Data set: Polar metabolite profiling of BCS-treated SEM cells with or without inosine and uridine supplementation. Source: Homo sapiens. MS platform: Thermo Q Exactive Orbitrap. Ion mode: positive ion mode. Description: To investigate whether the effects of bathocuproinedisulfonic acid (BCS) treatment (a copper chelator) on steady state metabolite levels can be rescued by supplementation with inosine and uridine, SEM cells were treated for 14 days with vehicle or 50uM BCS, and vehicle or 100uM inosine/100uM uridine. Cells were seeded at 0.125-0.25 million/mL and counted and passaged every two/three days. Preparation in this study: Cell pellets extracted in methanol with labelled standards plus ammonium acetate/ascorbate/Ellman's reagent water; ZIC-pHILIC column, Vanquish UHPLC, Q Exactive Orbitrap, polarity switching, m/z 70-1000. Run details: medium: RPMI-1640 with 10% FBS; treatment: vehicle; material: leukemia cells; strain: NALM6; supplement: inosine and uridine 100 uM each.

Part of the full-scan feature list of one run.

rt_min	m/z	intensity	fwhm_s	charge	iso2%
8.69	142.050	1.1e5	9	-	-
8.71	184.048	3.4e5	16	-	-
8.71	710.116	2.6e5	11	-	-
8.71	138.054	2.3e5	7	-	-
8.71	420.071	1.7e5	14	-	-
8.71	123.091	1.6e5	10	-	-
8.73	92.046	4.3e5	18	-	-
8.73	131.118	3.2e5	31	-	-
8.73	438.378	2.5e5	77	-	-
8.73	488.358	2.3e5	15	-	-
8.73	376.026	2.2e5	14	-	-
8.73	543.026	1.9e5	16	-	-
8.73	560.078	1.6e5	6	-	-
8.73	170.096	1.5e5	22	-	-
8.73	126.266	1.4e5	10	-	-
8.73	127.050	1.4e5	11	-	-
8.73	281.139	1.4e5	40	-	-
8.73	141.066	1.4e5	21	-	-
8.75	309.079	7.6e5	14	-	-
8.75	214.071	2.5e5	68	-	-
8.75	113.071	2.1e5	22	-	-
8.75	245.077	2.1e5	54	-	-
8.75	163.075	1.7e5	67	-	-
8.75	692.141	1.6e5	10	-	-
8.75	716.155	1.2e5	7	-	-
8.75	216.087	1.2e5	16	-	-
8.77	530.055	4.6e5	17	-	-
8.77	140.011	3.4e5	14	-	-
8.77	620.435	2.2e5	117	-	-
8.77	151.096	1.7e5	160	-	-
8.77	340.988	1.6e5	9	-	-
8.77	285.069	1.0e5	9	-	-
8.77	115.087	9.8e4	8	-	-
8.79	355.011	4.8e5	10	-	-
8.79	310.112	4.4e5	18	-	-
8.79	446.068	2.4e5	25	-	-
8.79	211.169	2.1e5	60	-	-
8.79	121.045	1.8e5	15	-	-
8.79	430.037	1.7e5	9	-	-
8.79	290.268	1.7e5	22	-	-
8.79	181.990	1.4e5	9	-	-
8.79	77.027	1.1e5	10	-	-
8.81	196.060	3.2e5	24	-	-
8.81	114.055	2.4e5	69	-	-
8.81	322.095	2.3e5	14	-	-
8.81	526.432	1.9e5	40	-	-
8.81	415.008	1.7e5	61	-	-
8.81	172.072	1.6e5	33	-	-
8.82	329.061	6.2e5	23	-	-
8.82	195.003	4.7e5	14	-	-
8.82	138.055	2.4e5	6	-	-
8.82	733.555	1.8e5	52	-	-
8.82	130.010	1.4e5	16	-	-
8.82	344.227	1.2e5	28	-	-
8.84	163.079	5.7e5	25	-	-
8.84	394.078	5.1e5	22	-	-
8.84	409.077	5.0e5	17	-	-
8.84	584.145	4.9e5	16	-	-
8.84	420.085	4.3e5	15	-	-
8.84	336.140	4.1e5	14	-	-
8.84	403.305	2.8e5	71	-	-
8.84	448.048	2.0e5	12	-	-
8.84	357.008	1.7e5	14	-	-
8.84	419.111	1.7e5	14	-	-
8.84	570.129	1.7e5	10	-	-
8.84	382.042	1.0e5	10	-	-
8.84	100.039	9.6e4	13	-	-
8.86	489.114	4.3e5	14	-	-
8.86	86.096	4.1e5	36	-	-
8.86	261.071	2.8e5	14	-	-
8.86	321.045	2.7e5	16	-	-
8.86	148.054	2.7e5	13	-	-
8.86	364.104	2.0e5	21	-	-
8.86	199.144	1.8e5	26	-	-
8.86	91.054	1.5e5	14	-	-
8.86	230.175	1.3e5	9	-	-
8.86	176.092	1.3e5	9	-	-
8.86	174.024	1.3e5	9	-	-
8.86	347.060	1.3e5	23	-	-
8.86	393.082	1.2e5	24	-	-
8.88	454.119	7.9e5	20	1	-
8.88	96.044	3.0e5	28	-	-
8.88	214.032	2.3e5	17	-	-
8.88	442.119	2.2e5	14	-	-
8.88	382.097	1.6e5	16	-	-
8.88	295.102	1.3e5	5	-	-
8.88	150.112	1.2e5	21	-	-
8.88	364.123	1.1e5	13	-	-
8.90	301.052	7.4e5	15	-	-
8.90	463.088	6.8e5	20	-	-
8.90	475.048	3.4e5	13	-	-
8.90	215.016	2.9e5	10	-	-
8.90	342.043	1.8e5	10	-	-
8.90	200.164	1.5e5	22	-	-
8.90	162.055	1.4e5	24	-	-
8.90	512.124	1.1e5	12	-	-
8.92	261.060	5.3e5	20	-	-
8.92	279.071	4.7e5	39	-	-
8.92	329.047	1.9e5	15	-	-
8.92	295.211	1.6e5	15	-	-
